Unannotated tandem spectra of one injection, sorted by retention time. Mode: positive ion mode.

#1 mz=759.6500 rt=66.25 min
    184.0956 | 24
    434.7092 | 4
    490.7119 | 4
    503.3073 | 8
    504.4150 | 7
    699.9181 | 6
    700.8988 | 9
    701.9071 | 31
    703.8224 | 6
    714.0121 | 4
    724.0630 | 7
    740.9231 | 24
    741.9727 | 100
    742.9814 | 8

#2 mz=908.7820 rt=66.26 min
    524.8203 | 100
    525.8529 | 61
    551.7449 | 35
    579.7654 | 22
    589.8312 | 30
    617.7822 | 23
    753.9424 | 38
    850.0923 | 25
    856.0697 | 36
    858.0741 | 81
    874.0391 | 71
    890.2150 | 28
    891.1177 | 97
    892.0096 | 30

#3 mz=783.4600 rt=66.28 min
    340.2338 | 8
    342.3264 | 11
    389.7530 | 32
    390.7032 | 18
    391.6960 | 18
    392.4329 | 7
    405.7942 | 4
    407.6568 | 73
    408.7230 | 44
    454.4933 | 3
    726.6915 | 4
    740.9421 | 3
    765.1144 | 16
    766.4479 | 100

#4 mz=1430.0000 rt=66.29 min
    673.1420 | 35
    826.0614 | 40
    851.8070 | 100
    852.8020 | 91
    881.8097 | 37
    1010.2430 | 42
    1107.2106 | 65
    1140.1819 | 52
    1227.2546 | 45
    1296.9832 | 41
    1316.6124 | 38
    1397.9467 | 80
    1411.5187 | 92
    1412.6980 | 36

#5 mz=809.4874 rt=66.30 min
    524.8283 | 13
    687.9478 | 13
    697.8510 | 13
    711.7810 | 20
    720.9811 | 8
    749.0367 | 10
    749.7660 | 15
    750.8300 | 27
    752.8608 | 14
    753.7928 | 100
    765.9647 | 10
    766.9253 | 10
    791.0397 | 61
    792.0237 | 91

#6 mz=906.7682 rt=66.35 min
    577.6597 | 25
    589.6426 | 16
    601.7384 | 9
    605.7477 | 8
    615.6746 | 18
    751.7378 | 10
    844.0822 | 7
    854.0424 | 24
    855.9583 | 100
    872.0203 | 50
    872.9147 | 11
    888.2098 | 9
    889.1224 | 34
    890.0430 | 9

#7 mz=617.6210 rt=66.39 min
    253.2882 | 5
    365.4435 | 8
    463.6749 | 7
    477.6570 | 9
    505.7477 | 6
    519.8054 | 6
    533.7358 | 9
    547.7557 | 7
    559.8015 | 6
    561.7669 | 10
    571.8763 | 7
    581.9686 | 7
    598.9284 | 7
    599.8825 | 100

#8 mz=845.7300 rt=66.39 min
    184.1004 | 100
    185.0420 | 25
    186.1033 | 10
    589.7538 | 7
    660.8002 | 35
    786.0050 | 7
    787.1931 | 4
    789.9805 | 4
    827.0337 | 17
    827.9828 | 60
    828.9647 | 4

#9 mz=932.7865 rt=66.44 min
    549.7634 | 8
    577.7417 | 12
    599.7444 | 6
    601.8359 | 5
    603.8491 | 19
    615.6999 | 19
    870.0454 | 9
    880.0654 | 20
    882.0327 | 100
    898.0551 | 60
    899.0470 | 6
    914.1516 | 9
    915.0746 | 35
    916.1775 | 12

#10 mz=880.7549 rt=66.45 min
    524.8201 | 18
    549.6738 | 15
    551.6830 | 30
    577.7717 | 23
    578.7208 | 15
    579.8046 | 24
    589.6979 | 32
    598.7332 | 18
    739.8878 | 19
    829.8033 | 31
    845.9895 | 41
    862.1940 | 34
    863.0404 | 100
    864.0242 | 16

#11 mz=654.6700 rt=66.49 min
    635.9697 | 29
    636.8490 | 100
    637.6509 | 5

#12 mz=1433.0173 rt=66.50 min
    710.0602 | 48
    717.7588 | 67
    824.6956 | 52
    829.9666 | 47
    857.8718 | 69
    858.7684 | 67
    882.8159 | 64
    1288.7402 | 47
    1342.1556 | 100
    1349.1470 | 46
    1358.5265 | 50
    1372.8361 | 49
    1374.4097 | 47
    1415.8730 | 86

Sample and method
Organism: Homo sapiens
Acquired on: LTQ Orbitrap Velos
Run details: treatment: icMERS-CoV infection; method: lipidomics LC-MS/MS positive mode, HSS T3 column, LTQ Orbitrap Velos; time: 36 h; material: primary human airway epithelial cells
Data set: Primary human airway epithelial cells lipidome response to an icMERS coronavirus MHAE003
